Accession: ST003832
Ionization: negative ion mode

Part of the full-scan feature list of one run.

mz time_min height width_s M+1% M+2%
94.981 0.21 1.5e6 5 - -
166.055 0.29 5.0e5 5 - -
166.055 0.47 5.2e5 12 - -
94.981 0.52 1.5e6 23 1 -
94.981 0.91 1.6e6 11 1 -
166.055 0.96 5.3e5 9 - -
94.981 1.15 1.6e6 17 - -
94.981 1.27 1.6e6 5 1 -
166.055 1.33 5.4e5 14 - -
885.557 1.45 1.9e6 12 50 27
788.552 1.45 8.5e5 14 53 16
654.306 1.47 7.6e5 12 29 6
766.547 1.51 7.0e5 48 50 19
868.579 1.51 6.2e5 33 49 -
820.577 1.53 1.5e6 48 49 14
846.595 1.53 1.0e6 48 53 -
870.594 1.53 5.7e5 44 49 -
818.561 1.53 5.3e5 41 51 -
848.609 1.53 5.1e5 59 45 11
255.233 1.56 2.1e6 21 - -
283.265 1.56 1.5e6 17 20 2
792.546 1.58 7.6e5 42 46 18
374.246 1.61 2.1e6 20 24 3
157.124 2.06 9.0e5 55 10 -
192.049 2.09 1.7e6 36 11 5
333.092 2.09 1.6e6 24 17 4
465.107 2.09 6.1e5 23 20 4
143.108 2.14 6.5e5 55 9 -
242.177 2.19 7.6e5 24 - -
129.092 2.19 7.3e5 41 7 -
481.102 2.23 1.1e6 22 15 -
421.080 2.31 1.0e6 18 15 -
405.086 2.31 9.2e5 18 17 4
115.077 2.31 8.6e5 6 - -
483.117 2.69 2.5e7 53 19 4
482.121 2.69 5.8e6 53 - -
272.042 2.69 5.8e5 21 12 -
204.052 2.69 1.0e6 36 8 -
144.031 2.72 2.8e6 11 - -
129.020 2.77 9.6e5 8 - -
84.009 2.79 1.4e6 18 3 -
451.091 2.82 5.5e6 47 17 3
144.030 2.82 2.8e6 14 6 -
450.095 2.82 1.3e6 47 - -
467.086 2.84 7.1e5 29 - -
121.030 2.92 5.5e5 53 - -
423.096 2.94 1.0e7 24 17 4
84.009 2.94 1.2e6 23 - -
869.188 2.94 7.7e5 20 35 11
929.208 2.94 6.5e5 24 34 13
422.100 2.96 2.5e6 27 - -
391.070 2.96 1.1e6 31 16 3
205.036 2.97 1.5e6 41 - -
259.046 2.99 1.2e6 17 - -
161.046 2.99 5.8e5 24 - -
99.009 3.09 6.7e5 15 - -
75.009 3.17 6.8e5 8 - -
103.004 3.22 2.9e6 8 - -
89.025 3.22 2.8e6 41 - -
161.010 3.22 1.6e6 35 - -
71.014 3.22 7.9e5 41 - -
379.070 3.24 2.1e6 18 14 -
378.074 3.24 5.3e5 18 - -
129.020 3.24 3.9e6 27 - -
75.009 3.27 1.0e6 6 - -
135.030 3.29 1.8e6 112 - -
221.031 3.34 4.1e6 29 8 -
203.020 3.34 2.9e6 27 8 2
407.065 3.34 2.3e6 14 14 3
115.004 3.34 1.4e6 45 5 -
75.009 3.34 1.1e6 5 - -
451.055 3.34 7.5e5 14 14 3
425.058 3.34 7.0e5 18 18 3
435.060 3.34 5.8e5 20 17 -
406.069 3.34 5.7e5 14 - -
75.009 3.44 1.0e6 15 - -
129.020 3.57 6.6e6 31 - -
99.009 3.59 1.3e6 51 - -
111.009 3.59 1.2e6 58 - -
75.009 3.74 2.5e6 4 - -
94.981 3.77 2.0e6 171 - -
75.009 3.82 7.3e6 6 - -
75.009 3.87 9.1e6 6 - -
103.004 3.89 6.2e6 12 - -
178.051 3.94 1.2e6 42 - -
75.009 3.97 1.3e7 9 - -
468.118 3.97 6.0e5 95 - -
749.145 3.97 5.7e5 22 31 7
855.173 3.97 5.1e5 27 33 11
469.102 3.99 2.0e7 52 17 5
468.105 3.99 4.6e6 52 - -
75.009 4.02 1.5e7 4 - -
103.004 4.02 8.0e6 7 4 -
99.009 4.04 1.0e6 9 - -
75.009 4.09 1.6e7 7 3 -
364.078 4.09 1.0e6 47 23 4
89.025 4.12 8.1e6 6 - -
363.075 4.16 8.3e6 49 - -
362.079 4.16 2.0e6 49 - -
277.021 4.17 1.2e6 33 - -
393.049 4.17 1.1e6 47 - -
75.009 4.19 1.6e7 6 - -
89.025 4.22 1.4e7 10 - -
94.981 4.22 2.0e6 9 - -
75.009 4.26 1.3e7 10 - -
287.041 4.26 6.2e5 41 - -
89.025 4.34 1.6e7 4 - -
99.009 4.34 1.4e6 6 - -
189.004 4.36 8.3e6 34 7 2
436.079 4.36 5.2e5 46 - -
451.055 4.39 1.2e7 37 16 4
450.058 4.39 3.1e6 32 - -
379.016 4.39 2.9e6 21 14 -
437.075 4.39 1.9e6 50 17 -
407.065 4.39 1.6e6 31 15 -
389.018 4.39 9.1e5 32 12 -
218.104 4.39 6.6e5 52 - -
117.019 4.41 2.0e7 42 4 1
111.009 4.41 1.0e6 24 - -
509.079 4.43 5.2e5 43 - -
71.014 4.44 3.5e6 24 3 -
161.009 4.44 2.9e6 39 - -
73.030 4.44 1.0e6 24 - -
115.004 4.44 7.2e5 81 4 -
89.025 4.46 1.8e7 9 3 -
443.069 4.48 6.8e6 40 16 -
411.043 4.48 2.0e6 36 15 -
221.031 4.49 1.5e7 44 8 -
149.046 4.49 5.3e6 46 5 1
101.025 4.49 8.6e5 25 - -
164.072 4.51 1.1e6 30 - -
174.099 4.54 2.1e6 27 - -
420.048 4.56 9.8e5 44 - -
465.051 4.64 7.9e5 56 - -
89.025 4.68 1.4e7 10 - -
94.981 4.68 2.0e6 24 - -
111.009 4.68 1.1e6 16 - -
144.007 4.68 8.4e5 145 8 -
421.044 4.71 4.5e6 43 14 -
367.053 4.71 1.0e6 47 - -
395.048 4.71 7.9e5 58 16 -
365.054 4.71 5.6e5 43 - -
258.062 4.91 2.0e6 36 - -
408.084 4.91 1.6e6 67 - -
409.081 4.93 6.2e6 67 15 4
89.025 4.93 6.9e6 15 - -
137.105 4.98 8.1e5 7 - -
94.981 5.01 2.1e6 57 - -
345.028 5.08 5.5e5 53 14 -
130.088 5.18 4.2e6 21 8 -
130.023 5.18 6.3e5 58 - -
137.105 5.21 2.3e6 55 - -
163.025 5.31 3.9e6 18 - -
135.030 5.31 1.9e6 23 - -
379.033 5.56 5.1e5 71 - -
103.004 5.63 5.8e5 15 - -
130.087 5.66 3.9e6 33 - -
187.025 5.66 7.4e5 37 9 -
87.009 5.66 5.5e5 4 - -
147.030 5.71 2.8e6 13 - -
390.049 5.73 6.3e5 79 - -
102.020 5.76 1.4e6 10 - -
112.988 5.78 2.3e6 12 - -
83.014 5.78 8.8e5 27 - -
317.016 5.83 1.1e6 35 - -
83.014 5.86 1.0e6 7 - -
103.004 5.88 5.6e5 13 - -
75.009 5.88 5.3e5 49 - -
391.033 5.91 6.4e6 39 - -
390.037 5.91 1.6e6 39 - -
94.981 5.91 9.8e5 24 - -
349.059 5.91 6.1e5 28 12 -
373.023 5.91 5.3e5 47 - -
381.032 5.93 5.6e5 29 - -
112.988 5.93 4.5e6 9 5 -
130.023 5.93 1.9e6 43 - -
191.020 5.98 3.5e7 48 7 1
129.020 5.98 3.4e7 43 - -
147.030 5.98 7.9e6 19 - -
413.058 5.98 6.1e6 30 15 4
111.009 5.98 6.1e6 37 - -
347.027 5.98 5.7e6 28 13 -
85.030 5.98 3.3e6 43 4 -
87.009 5.98 1.6e6 15 - -
177.041 5.98 1.1e6 102 - -
101.025 5.98 9.6e5 67 - -
392.037 5.98 8.4e5 39 - -
115.004 5.98 6.0e5 36 - -
364.053 6.00 1.3e6 28 18 4
173.009 6.01 1.6e7 36 7 1
233.031 6.01 8.7e6 52 9 2
142.999 6.01 7.6e6 34 6 1
99.009 6.01 6.6e6 40 4 1
190.036 6.01 6.3e6 36 6 2
102.020 6.01 2.8e6 28 4 -
365.037 6.01 1.8e6 27 15 3
401.058 6.06 2.0e6 38 14 -
226.997 6.06 9.4e5 34 7 -
383.048 6.08 5.3e6 36 13 -
165.041 6.08 1.5e6 43 6 -
